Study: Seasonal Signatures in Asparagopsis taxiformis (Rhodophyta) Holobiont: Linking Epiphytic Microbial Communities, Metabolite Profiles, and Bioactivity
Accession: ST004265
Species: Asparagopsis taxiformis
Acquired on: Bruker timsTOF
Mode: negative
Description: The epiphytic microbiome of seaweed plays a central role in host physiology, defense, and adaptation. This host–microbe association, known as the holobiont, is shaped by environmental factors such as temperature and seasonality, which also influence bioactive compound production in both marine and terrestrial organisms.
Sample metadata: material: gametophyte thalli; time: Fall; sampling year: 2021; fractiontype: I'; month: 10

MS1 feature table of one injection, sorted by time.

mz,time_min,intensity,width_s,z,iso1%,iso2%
270.9432,0.15,1.4e3,8,-,-,-
143.9157,0.31,1.7e3,15,-,-,-
227.2017,0.38,1.1e3,7,-,-,-
538.9590,0.51,3.1e3,7,-,-,-
159.0299,0.51,3.0e3,7,-,-,-
149.0455,0.54,2.0e3,10,-,-,-
120.9094,0.60,2.5e3,6,-,-,-
460.9823,0.60,2.3e3,5,-,-,-
551.1570,0.62,2.6e3,8,-,-,-
380.7140,0.62,2.4e3,16,-,-,-
140.9195,0.62,2.0e3,7,-,-,-
142.9173,0.64,1.8e3,10,-,-,-
188.9054,0.66,2.8e3,10,-,-,-
337.0497,0.66,1.6e3,8,-,-,-
134.8949,0.68,2.3e3,8,-,-,-
187.0101,0.75,2.2e3,16,-,-,-
157.0358,0.77,3.1e3,33,-,-,-
718.3150,0.79,1.3e3,20,-,-,-
132.9838,0.91,1.8e3,35,-,-,-
143.9157,0.91,1.7e3,23,-,-,-
100.9732,0.93,2.2e3,91,-,-,-
117.9288,0.93,1.4e3,16,-,-,-
238.9487,0.94,1.3e3,13,-,-,-
198.9559,1.00,1.4e3,17,-,-,-
140.9657,1.08,2.6e3,67,-,-,-
117.9288,1.22,1.5e3,63,-,-,-
180.9582,1.37,1.6e3,27,-,-,-
122.9680,1.37,1.3e3,6,-,-,-
121.0295,1.39,1.2e3,22,-,-,-
246.9300,1.46,2.3e3,140,-,-,-
206.9377,1.48,1.6e3,65,-,-,-
180.9582,1.51,1.5e3,6,-,-,-
280.9048,1.56,1.5e3,50,-,-,-
174.9928,1.58,2.2e3,173,-,-,-
346.8778,1.72,1.6e3,35,-,-,-
198.9540,1.89,1.3e3,6,-,-,-
124.9915,1.97,1.4e3,22,-,-,-
346.8777,1.97,1.2e3,10,-,-,-
312.9142,2.14,1.3e3,8,-,-,-
350.8695,2.16,1.2e3,13,-,-,-
280.9049,2.23,1.1e3,7,-,-,-
388.8350,2.25,1.0e3,10,-,-,-
134.9235,2.62,1.5e3,75,-,-,-
227.2019,2.88,1.3e3,14,-,-,-
350.8706,2.93,1.3e3,12,-,-,-
346.8469,2.95,1.1e3,15,-,-,-
134.9234,3.04,1.3e3,16,-,-,-
262.9074,3.10,1.4e3,52,-,-,-
308.8849,3.14,1.3e3,7,-,-,-
140.9782,3.19,1.2e3,17,-,-,-
264.9258,3.21,1.6e3,167,-,-,-
162.9603,3.29,1.3e3,31,-,-,-
350.8701,3.33,1.4e3,12,-,-,-
142.9961,3.36,1.1e3,12,-,-,-
346.8474,3.40,1.7e3,62,-,-,-
227.2015,3.45,1.3e3,20,-,-,-
116.9506,3.46,1.4e3,36,-,-,-
116.9506,3.58,1.5e3,7,-,-,-
134.9236,3.69,1.4e3,5,-,-,-
304.9178,3.79,1.3e3,8,-,-,-
346.8474,3.81,1.7e3,62,-,-,-
388.8343,3.84,1.2e3,7,-,-,-
364.8731,3.86,1.3e3,8,-,-,-
134.9235,3.88,1.5e3,19,-,-,-
204.9708,3.88,1.3e3,42,-,-,-
253.0929,3.91,1.2e3,6,-,-,-
414.8487,3.93,1.1e3,11,-,-,-
116.9506,3.94,1.4e3,45,-,-,-
142.9963,3.96,1.2e3,11,-,-,-
397.8591,4.20,1.1e3,8,-,-,-
193.0509,4.32,1.5e3,16,-,-,-
361.8674,4.37,1.5e3,14,-,-,-
376.9064,4.37,1.2e3,6,-,-,-
195.9062,4.37,1.1e3,7,-,-,-
308.8843,4.41,1.5e3,40,-,-,-
235.9053,4.49,1.5e3,21,-,-,-
156.9432,4.51,2.3e3,288,-,-,-
310.9353,4.53,1.3e3,27,-,-,-
451.3285,4.58,2.0e3,12,-,-,-
344.8781,4.60,1.9e3,83,-,-,-
352.8640,4.63,1.3e3,11,-,-,-
434.8447,4.65,2.6e3,125,-,-,-
144.9648,4.66,1.8e3,62,-,-,-
143.1079,4.66,1.6e3,7,-,-,-
262.9075,4.72,1.9e3,124,-,-,-
347.8862,4.77,1.2e3,8,-,-,-
414.6825,4.79,2.3e3,7,-,-,-
264.1583,4.79,1.3e3,6,-,-,-
412.6845,4.79,1.3e3,4,-,-,-
157.1234,4.83,2.2e3,10,-,-,-
291.8961,4.90,2.0e3,104,-,-,-
306.8977,4.94,2.0e3,292,-,-,-
417.8560,4.99,1.3e3,22,-,-,-
364.8739,5.01,2.1e3,75,-,-,-
347.8857,5.01,1.3e3,10,-,-,-
311.8921,5.09,1.8e3,74,-,-,-
246.9422,5.12,1.6e3,12,-,-,-
194.0624,5.16,1.4e3,12,-,-,-
299.0444,5.19,2.6e3,26,-,-,-
454.8021,5.23,1.7e3,7,-,-,-
311.8923,5.25,1.4e3,12,-,-,-
407.0168,5.35,1.4e3,16,-,-,-
241.0751,5.37,2.2e3,45,-,-,-
114.9343,5.37,1.6e3,30,-,-,-
377.1581,5.49,2.2e3,7,-,-,-
527.0862,5.49,2.0e3,5,-,-,-
397.1611,5.49,1.6e3,5,-,-,-
299.1634,5.57,3.1e3,7,-,-,-
184.9680,5.57,1.3e3,23,-,-,-
311.8925,5.64,1.9e3,36,-,-,-
397.8602,5.64,1.7e3,19,-,-,-
270.9427,5.68,2.1e3,181,-,-,-
262.9074,5.69,1.6e3,14,-,-,-
195.1393,5.71,2.3e3,6,-,-,-
246.9303,5.71,1.4e3,21,-,-,-
291.8962,5.73,2.1e3,57,-,-,-
408.8563,5.74,1.1e3,10,-,-,-
544.5770,5.76,2.4e3,15,-,-,-
417.8576,5.76,1.8e3,44,-,-,-
144.9649,5.76,1.5e3,97,-,-,-
522.8065,5.78,1.5e3,29,-,-,-
500.8158,5.80,2.5e3,67,-,-,-
161.1005,5.80,1.8e3,29,-,-,-
241.0734,5.82,1.6e3,5,-,-,-
450.8403,5.82,1.4e3,23,-,-,-
505.1331,5.82,1.2e3,4,-,-,-
253.0933,5.84,2.2e3,67,-,-,-
344.8786,5.85,2.2e3,35,-,-,-
483.1521,5.85,1.3e3,5,-,-,-
102.0561,5.87,3.2e3,6,-,-,-
416.8996,5.87,1.5e3,31,-,-,-
253.1554,5.90,2.4e3,5,-,-,-
347.8871,5.90,2.1e3,63,-,-,-
204.9709,5.94,2.1e3,157,-,-,-
114.9343,5.96,1.5e3,26,-,-,-
434.8474,5.97,3.0e3,39,-,-,-
625.1139,5.97,2.3e3,9,-,-,-
364.8745,5.97,2.2e3,58,-,-,-
559.1421,5.99,2.9e3,11,-,-,-
665.1058,5.99,1.6e3,5,-,-,-
498.1708,6.02,2.1e3,9,-,-,-
244.8752,6.02,1.8e3,10,-,-,-
456.8349,6.04,2.3e3,104,-,-,-
447.1339,6.06,2.2e3,4,-,-,-
718.3142,6.06,1.1e3,14,-,-,-
191.0714,6.12,1.2e3,5,-,-,-
313.2381,6.12,1.1e3,7,-,-,-
184.9681,6.14,1.7e3,58,-,-,-
359.1842,6.15,1.8e3,4,-,-,-
257.1760,6.17,1.4e3,4,-,-,-
311.8927,6.22,1.6e3,18,-,-,-
522.8066,6.22,1.5e3,24,-,-,-
310.9353,6.26,1.9e3,118,-,-,-
546.8254,6.26,1.9e3,62,-,-,-
246.9428,6.26,1.7e3,89,-,-,-
207.1391,6.29,3.0e3,5,-,-,-
328.1691,6.29,2.8e3,5,-,-,-
114.9343,6.29,1.7e3,24,-,-,-
220.1471,6.29,1.7e3,14,-,-,-
376.9069,6.35,2.0e3,143,-,-,-
344.8782,6.35,1.7e3,19,-,-,-
134.9732,6.35,1.6e3,10,-,-,-
156.9436,6.35,1.3e3,14,-,-,-
612.7971,6.36,2.3e3,85,-,-,-
352.8640,6.38,2.0e3,80,-,-,-
166.9575,6.43,2.1e3,146,-,-,-
246.8988,6.43,1.8e3,51,-,-,-
458.8293,6.43,1.2e3,6,-,-,-
118.9514,6.45,1.1e3,7,-,-,-
338.2340,6.47,2.3e3,11,-,-,-
367.8829,6.47,2.1e3,59,-,-,-
259.1920,6.47,1.8e3,30,-,-,-
416.8994,6.49,1.6e3,25,-,-,-
286.8913,6.49,1.5e3,35,-,-,-
244.8751,6.49,1.5e3,23,-,-,-
271.2284,6.57,2.4e3,14,-,-,-
571.2170,6.63,3.2e3,7,-,-,-
403.1764,6.63,2.0e3,7,-,-,-
423.1405,6.63,1.9e3,15,-,-,-
119.0502,6.63,1.9e3,6,-,-,-
447.1665,6.63,1.7e3,8,-,-,-
443.1106,6.66,2.6e3,8,-,-,-
429.1559,6.66,2.0e3,14,-,-,-
601.2683,6.74,3.0e3,5,-,-,-
295.2281,6.76,2.7e3,8,-,-,-
263.1329,6.76,2.5e3,7,-,-,-
573.2209,6.80,2.7e3,5,-,-,-
269.2125,6.80,2.5e3,23,-,-,-
687.1807,6.80,2.2e3,11,-,-,-
436.2712,6.80,1.2e3,5,-,-,-
561.2537,6.82,1.8e3,5,-,-,-
546.8257,6.82,1.4e3,12,-,-,-
217.0033,6.82,1.3e3,14,-,-,-
469.2570,6.87,1.7e3,5,-,-,-
603.2622,6.91,3.2e3,8,-,-,-
433.2595,6.91,2.9e3,6,-,-,-
523.0977,6.91,2.8e3,8,-,-,-
433.1649,6.91,2.6e3,8,-,-,-
629.0617,6.91,2.3e3,8,-,-,-
669.2342,6.91,2.2e3,5,-,-,-
